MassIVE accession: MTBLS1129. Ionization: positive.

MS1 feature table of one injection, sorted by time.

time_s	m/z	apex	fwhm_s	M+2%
498	568.428	4.2e3	3	-
500	229.142	6.0e3	4	-
500	247.167	3.7e3	65	-
500	753.599	3.5e3	3	-
501	677.558	7.3e3	9	-
501	699.538	4.6e3	8	-
501	731.604	8.1e3	25	-
501	814.570	4.9e3	36	-
501	752.526	4.0e3	12	-
501	753.582	3.8e3	5	-
502	229.139	5.9e3	4	-
502	357.137	5.9e3	80	-
502	341.303	3.1e3	3	-
502	312.090	3.3e3	4	-
503	166.104	4.2e3	42	-
503	406.262	3.9e3	3	-
503	633.149	3.7e3	2	42
503	425.214	3.4e3	60	-
504	793.592	4.8e3	18	-
504	406.265	4.1e3	24	-
504	753.584	3.4e3	10	-
504	147.931	3.4e3	38	-
505	792.587	1.2e4	26	-
506	236.070	4.1e3	7	-
507	776.584	5.1e3	3	-
508	663.454	2.1e4	11	-
508	261.130	5.0e3	74	-
508	737.514	4.7e3	4	-
508	217.104	4.7e3	3	-
509	685.435	7.7e3	9	-
509	709.509	6.0e3	10	-
509	688.536	2.0e4	4	-
509	689.550	8.3e3	10	-
509	693.492	8.3e3	4	8
509	236.073	4.1e3	6	-
509	220.023	4.0e3	50	-
510	644.509	2.2e4	4	6
510	649.464	1.6e4	4	7
510	522.595	1.0e4	4	-
510	304.304	2.9e4	1	-
510	284.297	1.4e4	1	-
510	209.204	1.4e4	2	-
510	312.330	8.1e3	3	-
510	393.213	5.6e3	2	-
510	280.097	4.6e3	9	-
510	167.995	4.4e3	2	-
510	132.055	3.5e3	2	-
511	471.333	4.0e3	80	-
511	766.573	4.0e4	17	-
511	561.413	2.6e4	4	6
511	605.439	2.4e4	4	-
511	600.483	2.2e4	4	7
511	556.458	1.8e4	4	6
511	473.362	5.6e3	5	-
511	512.430	5.4e3	4	8
511	149.081	4.4e3	90	-
511	584.487	4.2e3	4	-
512	517.386	1.8e4	4	5
512	788.556	1.3e4	16	-
512	427.304	4.9e3	124	-
512	540.461	4.0e3	3	-
512	383.278	3.2e3	8	-
512	229.142	7.3e3	9	-
512	217.107	4.8e3	21	-
513	105.954	6.0e3	164	-
515	759.571	5.2e4	36	-
515	413.475	5.0e3	2	-
515	429.241	3.6e3	3	-
516	391.284	5.0e4	3	5
516	149.024	9.0e3	3	-
516	236.073	3.5e3	36	-
517	361.232	4.0e3	14	-
519	785.586	3.0e4	16	-
520	754.535	5.2e4	9	-
520	234.040	1.6e4	147	-
520	220.023	4.2e3	9	-
520	459.302	6.2e3	3	-
522	788.615	3.7e3	8	-
523	229.142	5.3e3	5	-
524	149.081	3.9e3	116	-
525	550.628	5.2e3	4	-
525	321.314	8.9e3	3	-
526	229.139	4.6e3	2	-
528	248.055	3.3e3	66	-
529	146.979	1.2e4	162	-
529	144.982	2.7e4	162	-
529	229.142	4.7e3	2	-
530	166.103	3.7e3	19	-
530	312.326	7.9e3	4	-
531	229.139	4.4e3	4	-
531	220.023	4.3e3	14	-
531	217.104	4.2e3	3	-
531	103.956	1.3e4	145	-
532	441.298	3.1e3	7	-
533	706.535	5.7e3	23	-
534	248.055	3.3e3	7	-
534	560.502	5.9e3	6	-
535	520.509	1.8e4	6	-
540	304.303	3.1e4	2	-
540	209.203	1.5e4	2	-
540	280.099	6.8e3	1	-
540	310.309	4.3e3	1	-
540	167.995	3.8e3	2	-
541	229.142	4.5e3	12	-
547	147.932	6.7e3	57	-
549	149.931	7.5e3	57	-
549	703.576	3.9e3	77	-
550	229.142	4.2e3	2	-
552	217.107	4.4e3	20	-
553	229.139	4.7e3	5	-
553	806.566	5.3e3	30	-
554	217.104	4.7e3	2	-
556	217.107	5.1e3	3	-
560	166.103	4.0e3	12	-
562	136.021	3.9e3	169	-
562	229.142	5.0e3	8	-
563	217.104	5.5e3	3	-
564	166.101	4.3e3	3	-
564	229.139	5.1e3	4	-
565	123.091	9.1e3	142	-
568	429.373	5.7e3	3	-
569	405.259	6.9e3	35	-
570	209.203	1.5e4	2	-
570	284.298	1.4e4	2	-
570	312.330	7.6e3	2	-
570	338.343	7.4e3	1	-
570	280.099	6.3e3	2	-
570	167.994	4.3e3	2	-
571	125.084	1.6e4	148	-
571	229.139	6.3e3	9	-
572	444.329	3.2e3	63	-
573	217.104	6.1e3	4	-
573	531.408	3.9e4	3	9
574	217.107	6.6e3	2	-
576	166.102	4.1e3	4	-
576	111.091	6.3e3	140	-
577	138.102	5.1e3	103	-
577	217.104	6.2e3	2	-
577	166.105	4.4e3	54	-
579	229.142	5.9e3	21	-
581	810.596	1.1e4	30	-
581	109.076	4.0e3	171	-
581	832.581	6.6e3	19	-
585	429.373	5.0e3	5	-
586	217.104	5.6e3	3	-
587	217.107	5.9e3	7	-
590	217.104	5.7e3	3	-
591	229.139	5.3e3	5	-
594	787.601	1.0e4	29	-
596	229.139	5.3e3	2	-
598	217.104	5.7e3	5	-
600	393.212	6.7e3	2	-
600	280.098	4.8e3	3	-
600	167.994	4.7e3	1	-
600	316.931	4.1e3	2	-
601	786.599	2.6e4	27	-
601	808.581	2.2e4	29	-
601	236.070	3.6e3	3	-
601	229.139	6.2e3	12	-
601	788.610	3.7e3	30	-
602	236.073	3.3e3	2	-
607	760.582	4.4e4	21	-
610	236.070	3.7e3	7	-
610	248.055	3.5e3	78	-
613	761.586	1.6e4	22	-
613	110.071	4.1e3	168	-
613	445.365	3.1e3	4	-
613	782.565	3.7e4	21	-
614	236.070	3.5e3	7	-
616	97.076	3.3e3	108	-
624	217.104	6.6e3	27	-
626	138.101	4.4e3	41	-
626	166.104	4.0e3	13	-
626	229.142	5.7e3	4	-
627	229.139	5.9e3	7	-
627	147.931	3.8e3	29	-
629	220.023	4.9e3	12	-
630	370.358	1.4e4	3	-
630	141.003	7.2e3	1	-
630	280.099	6.9e3	2	-
630	310.315	5.8e3	1	-
631	150.102	3.7e3	17	-
631	369.350	2.6e4	4	-
633	614.547	4.2e3	6	-
634	796.584	3.8e3	3	-
634	102.127	1.5e4	6	-
634	437.193	4.4e3	5	-
634	588.531	4.2e3	4	9
635	185.114	5.0e3	4	-
635	254.138	4.4e3	3	-
635	581.364	5.7e4	3	-
635	449.287	4.6e4	3	3
635	625.390	3.8e4	2	-
635	118.122	3.6e4	5	-
635	413.266	3.3e4	2	-
635	405.261	3.2e4	2	-
635	147.103	3.0e4	1	-
635	669.416	2.2e4	2	-
635	158.963	1.8e4	3	-
635	106.059	1.7e4	1	-
635	361.234	1.3e4	2	-
635	713.443	1.0e4	2	-
635	359.241	9.6e3	2	-
635	121.965	9.3e3	2	-
635	229.139	6.1e3	3	-
635	326.875	5.0e3	2	-
635	218.151	4.7e3	3	-
635	301.076	4.6e3	3	-
635	149.931	4.0e3	2	-
635	100.112	3.9e3	6	-
635	441.296	3.5e3	2	-
635	226.952	2.7e4	2	-
635	165.112	1.6e4	2	-
635	217.107	8.6e3	3	-
635	148.087	5.9e3	3	-
635	532.385	5.8e3	3	-
635	189.114	3.9e3	4	-
636	723.494	5.9e4	2	-
636	783.072	5.0e4	1	-
636	247.167	4.9e4	1	-
636	808.867	4.2e4	1	-
636	825.555	3.9e4	1	-
636	349.182	2.7e4	2	-
636	261.130	1.9e4	2	-
636	524.273	1.6e4	1	-
636	305.158	1.6e4	2	-
636	854.563	9.7e3	2	-
636	620.435	6.9e3	2	-
636	231.138	4.9e3	3	-
636	766.572	4.7e4	2	-
636	288.920	4.0e4	1	-
636	666.483	3.1e4	1	-
636	804.553	3.0e4	2	-
636	912.523	2.4e4	1	-
636	816.584	2.1e4	1	-
636	749.511	1.6e4	2	-
636	828.553	1.5e4	1	-
636	830.561	1.2e4	2	-
636	896.548	1.1e4	2	-
636	818.596	9.5e3	2	-
636	858.591	9.5e3	2	-
636	738.526	8.2e3	3	-
636	721.471	7.5e3	3	-
636	309.088	6.3e3	2	-
636	884.597	5.7e3	1	-
636	844.534	5.8e4	1	-
636	779.557	3.9e4	1	-
636	764.547	3.1e4	2	-
636	344.874	2.8e4	1	-
636	239.966	2.7e4	2	-
636	764.059	2.5e4	1	37
636	474.833	2.0e4	1	-
636	494.810	2.0e4	1	-
636	728.523	2.0e4	2	-
636	232.927	1.8e4	2	-
636	870.545	1.7e4	1	-
636	791.557	1.6e4	2	-
636	198.940	1.4e4	2	-
636	257.939	8.1e3	2	-
636	776.053	7.1e3	1	-
636	785.069	5.8e3	2	-
636	784.066	5.5e3	1	-
636	856.568	5.1e3	3	-
636	781.066	4.8e3	1	-
636	599.499	4.5e3	3	-
636	822.641	3.4e3	2	-
636	862.510	3.4e3	1	-
636	859.614	3.3e3	1	-
636	255.942	6.1e4	10	-
636	758.849	5.8e4	1	-
636	742.554	5.4e4	2	-
636	794.600	5.3e4	2	-
636	706.536	5.1e4	2	8
636	774.607	5.0e4	2	-
636	792.568	4.6e4	2	-
636	751.052	4.0e4	1	-
636	506.359	3.9e4	2	-
636	391.778	3.3e4	2	-
636	464.748	3.3e4	2	-
636	718.572	3.3e4	2	35
636	778.551	3.2e4	2	-
636	411.769	3.0e4	2	-
636	321.210	2.8e4	2	-
636	745.594	2.7e4	2	-
636	836.611	2.7e4	2	-
636	385.755	2.7e4	2	-
636	424.776	2.6e4	2	-
636	385.280	2.4e4	2	-
636	603.531	2.3e4	3	-
636	770.611	2.3e4	2	-
636	776.555	2.2e4	2	-
636	319.193	2.1e4	2	-
636	381.741	2.0e4	2	-
636	426.317	2.0e4	2	-
636	577.519	1.9e4	3	-
636	717.585	1.8e4	2	-
636	395.757	1.8e4	2	-
636	700.526	1.8e4	2	-
636	702.545	1.7e4	2	-
636	392.777	1.5e4	1	-
636	729.583	1.5e4	2	-
636	773.615	1.5e4	2	-
636	404.784	1.5e4	2	-
636	822.511	1.4e4	3	-
636	477.757	1.4e4	2	-
636	390.759	1.4e4	2	-
636	383.787	1.2e4	2	-
636	394.748	1.2e4	2	-
636	372.774	1.2e4	2	-
636	425.782	1.1e4	2	-
636	761.229	1.1e4	1	-
636	361.271	1.1e4	2	-
636	730.584	1.1e4	2	-
636	339.219	1.1e4	2	-
636	463.740	1.1e4	2	-
636	723.049	9.7e3	1	-
636	408.768	9.6e3	2	-
636	362.761	9.6e3	1	-
636	689.557	9.4e3	2	-
636	422.227	9.1e3	2	-
636	797.623	9.0e3	1	-
636	384.284	8.7e3	2	-
636	490.813	8.6e3	2	-
636	838.630	8.5e3	1	-
636	794.072	8.4e3	1	-
636	772.061	8.2e3	2	-
636	346.257	7.8e3	2	-
636	473.733	7.7e3	2	-
636	336.220	7.5e3	1	-
636	736.586	7.4e3	2	-
636	391.267	7.3e3	2	-
636	456.757	6.9e3	1	-
636	762.026	6.6e3	2	-
636	594.486	6.4e3	2	-
636	583.508	6.2e3	2	-
636	373.264	6.1e3	2	-
636	775.043	5.9e3	2	-
636	369.742	5.8e3	2	-
636	786.067	5.8e3	2	-
636	264.268	5.8e3	2	-
636	497.196	5.6e3	2	-
636	820.612	5.2e3	2	-
636	544.341	4.8e3	2	-
636	520.340	4.7e3	2	-
636	856.578	4.7e3	2	-
636	450.735	4.4e3	2	-
636	549.486	4.1e3	3	-
636	609.525	3.8e3	2	-
636	532.377	3.6e3	2	-
637	184.072	4.6e4	2	-
637	343.285	2.7e4	2	-
637	575.506	1.7e4	3	-
637	627.533	1.7e4	3	22
637	502.292	1.5e4	2	-
637	601.519	1.5e4	2	-
637	380.266	1.3e4	3	-
637	242.913	1.0e4	5	-
637	364.261	9.7e3	2	-
637	378.750	9.2e3	3	-
637	605.551	8.9e3	2	-
637	377.736	7.9e3	2	-
637	690.554	7.6e3	2	-
637	611.537	7.0e3	3	-
637	360.848	6.7e3	2	-
637	406.284	5.1e3	2	-
637	344.298	4.3e3	2	-
637	526.288	4.0e3	2	-
637	373.753	3.2e3	3	-
637	230.889	5.7e4	9	-
637	407.756	3.5e4	3	-
637	379.251	2.5e4	3	-
637	421.227	1.4e4	2	-
637	472.734	1.2e4	3	-
637	335.164	9.6e3	2	-
637	370.247	8.9e3	3	-
637	143.981	7.6e3	3	-
637	860.504	6.4e3	2	-
637	485.740	6.0e3	3	-
637	625.514	5.7e3	4	-
637	434.304	5.1e3	3	-
637	443.727	3.8e3	2	-
637	376.826	3.6e3	5	-
637	98.961	3.2e4	5	-
637	247.894	1.7e4	4	-
637	420.764	1.1e4	3	-
637	406.750	1.1e4	2	-
637	100.957	1.1e4	5	-
637	471.732	5.6e3	2	-
637	481.236	5.0e3	3	-
637	480.723	4.7e3	3	-
637	466.219	4.4e3	3	-
637	466.713	3.7e3	2	-
637	429.213	3.3e3	2	-
637	389.721	3.2e3	3	-
638	287.888	3.9e4	5	-
638	163.989	2.4e4	3	-
638	124.956	1.4e4	5	-
638	248.900	1.2e4	18	-
638	955.434	9.3e3	1	-
638	299.885	6.4e3	2	-
